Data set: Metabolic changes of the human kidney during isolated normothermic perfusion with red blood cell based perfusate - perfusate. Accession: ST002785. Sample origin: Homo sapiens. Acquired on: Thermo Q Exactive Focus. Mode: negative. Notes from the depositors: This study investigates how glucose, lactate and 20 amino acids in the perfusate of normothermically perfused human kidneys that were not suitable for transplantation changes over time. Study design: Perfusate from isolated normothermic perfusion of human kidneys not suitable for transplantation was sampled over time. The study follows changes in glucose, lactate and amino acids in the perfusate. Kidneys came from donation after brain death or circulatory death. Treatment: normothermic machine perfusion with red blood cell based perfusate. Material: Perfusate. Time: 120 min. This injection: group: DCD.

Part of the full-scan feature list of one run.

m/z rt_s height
176.064 780 6.3e4
122.033 780 4.2e4
316.044 780 3.9e4
151.040 780 3.6e4
293.926 780 3.4e4
111.009 780 9.7e4
193.024 780 7.7e4
76.979 780 4.3e4
175.024 780 3.4e4
311.168 780 3.3e4
259.934 780 3.2e4
467.017 780 2.9e4
158.046 781 7.4e4
196.864 781 4.6e4
159.077 781 3.5e4
158.127 781 3.2e4
119.001 781 5.0e4
353.010 781 3.1e4
315.041 782 2.2e5
205.035 782 1.7e5
149.009 782 6.6e4
196.903 782 4.4e4
213.964 782 3.0e4
139.017 782 3.0e4
287.397 782 5.1e4
221.066 782 4.5e4
135.045 782 3.7e4
548.866 782 2.1e5
141.062 782 1.9e5
570.848 782 1.7e5
172.901 782 7.4e4
98.967 782 5.4e4
119.070 782 5.1e4
197.013 782 4.5e4
659.986 782 4.5e4
343.994 782 4.4e4
315.254 782 2.8e4
201.123 782 2.8e4
217.854 783 1.4e5
190.035 783 8.1e4
76.979 783 5.3e4
115.004 783 5.2e4
209.030 783 3.7e4
214.859 783 7.6e4
270.062 783 5.0e4
318.361 783 3.0e4
162.894 784 3.0e4
185.155 784 3.6e4
141.063 784 1.5e5
291.895 785 1.3e5
344.319 785 4.3e4
181.071 785 4.2e4
178.963 785 4.1e4
125.900 785 4.0e4
159.077 785 3.4e4
161.072 785 2.8e4
196.864 785 3.9e4
175.016 785 1.6e5
156.893 785 4.3e4
187.098 785 3.1e4
141.061 786 1.4e5
174.896 786 2.2e5
94.990 786 7.5e4
406.840 786 4.2e4
294.831 787 1.2e5
307.876 787 3.3e4
151.061 787 2.9e4
174.900 787 8.3e4
138.936 787 3.3e4
153.992 787 3.2e4
388.876 788 6.9e4
174.012 788 6.7e4
207.014 788 4.5e4
128.951 788 3.0e4
207.139 788 2.9e4
176.655 788 2.8e4
80.975 788 2.4e5
156.895 788 4.1e4
125.900 788 3.6e4
113.024 789 3.0e4
218.852 789 3.7e4
79.957 789 3.0e4
80.012 789 8.7e4
76.979 789 3.6e4
140.973 790 9.1e4
182.997 790 3.1e4
244.961 790 3.1e4
180.900 791 1.2e5
96.977 791 5.5e4
290.107 791 3.6e4
175.021 792 2.0e5
202.036 792 4.6e4
175.016 792 1.7e5
84.009 792 6.5e4
746.809 792 3.8e4
76.979 792 3.5e4
125.900 792 3.4e4
348.104 793 1.1e5
295.831 793 3.8e4
187.052 793 2.9e4
200.953 793 1.0e5
199.957 793 3.3e4
123.989 793 3.8e4
188.966 793 2.9e4
88.988 794 2.2e5
325.184 794 3.0e4
292.893 795 9.9e4
113.024 795 2.9e4
76.970 795 5.6e4
445.034 795 4.1e4
213.185 795 3.0e4
198.966 795 2.9e4
125.900 795 3.8e4
175.004 796 3.9e4
173.282 797 3.7e4
176.655 797 3.5e4
105.019 797 1.0e5
76.979 797 3.8e4
174.893 798 2.1e5
174.907 798 5.4e4
318.361 798 4.5e4
174.896 799 2.7e5
467.047 799 5.9e4
118.999 799 4.8e4
98.972 799 3.3e4
162.960 799 2.9e4
187.098 799 2.9e4
80.975 799 2.2e5
133.014 799 9.0e4
140.973 800 5.7e4
76.970 800 4.3e4
256.939 800 3.0e4
125.900 800 4.0e4
175.003 800 4.0e4
74.033 800 3.9e4
111.009 801 7.0e4
201.026 801 6.5e4
78.958 802 2.3e5
84.009 802 6.1e4
140.971 802 5.7e4
172.088 802 4.0e4
234.379 802 3.5e4
119.061 802 3.0e4
125.900 803 4.1e4
169.086 803 3.3e4
80.975 804 2.0e5
140.987 804 6.0e4
174.893 804 2.5e5
118.999 804 4.3e4
113.024 804 3.0e4
174.907 805 5.6e4
256.947 805 5.1e4
159.077 805 2.9e4
175.018 806 2.6e5
145.077 806 3.4e4
78.959 806 1.9e5
123.022 806 1.0e5
76.970 806 5.3e4
175.005 806 4.4e4
306.875 806 3.1e4
154.966 807 3.6e4
140.972 808 5.5e4
174.893 808 2.3e5
125.900 808 4.6e4
175.017 808 2.5e5
202.035 809 3.2e4
196.915 809 5.5e4
156.893 810 3.9e4
76.979 810 3.5e4
201.123 810 3.2e4
256.939 811 2.8e4
78.958 812 2.4e5
352.924 812 1.8e5
125.900 812 3.7e4
272.888 812 1.4e5
78.958 814 2.5e5
80.012 814 6.2e4
151.026 814 2.9e4
159.077 814 2.9e4
92.034 814 1.8e5
158.127 814 2.8e4
351.924 815 1.9e5
407.839 815 2.8e4
78.958 816 2.5e5
140.972 816 4.7e4
156.893 816 3.9e4
175.016 816 1.4e5
113.024 816 3.0e4
80.975 817 1.9e5
118.999 817 4.3e4
78.958 817 2.5e5
88.988 817 2.2e5
464.036 817 1.5e5
175.005 817 4.9e4
76.979 817 3.2e4
174.899 818 6.9e4
131.071 818 5.5e4
119.069 818 5.4e4
141.062 818 5.0e4
724.828 818 2.8e4
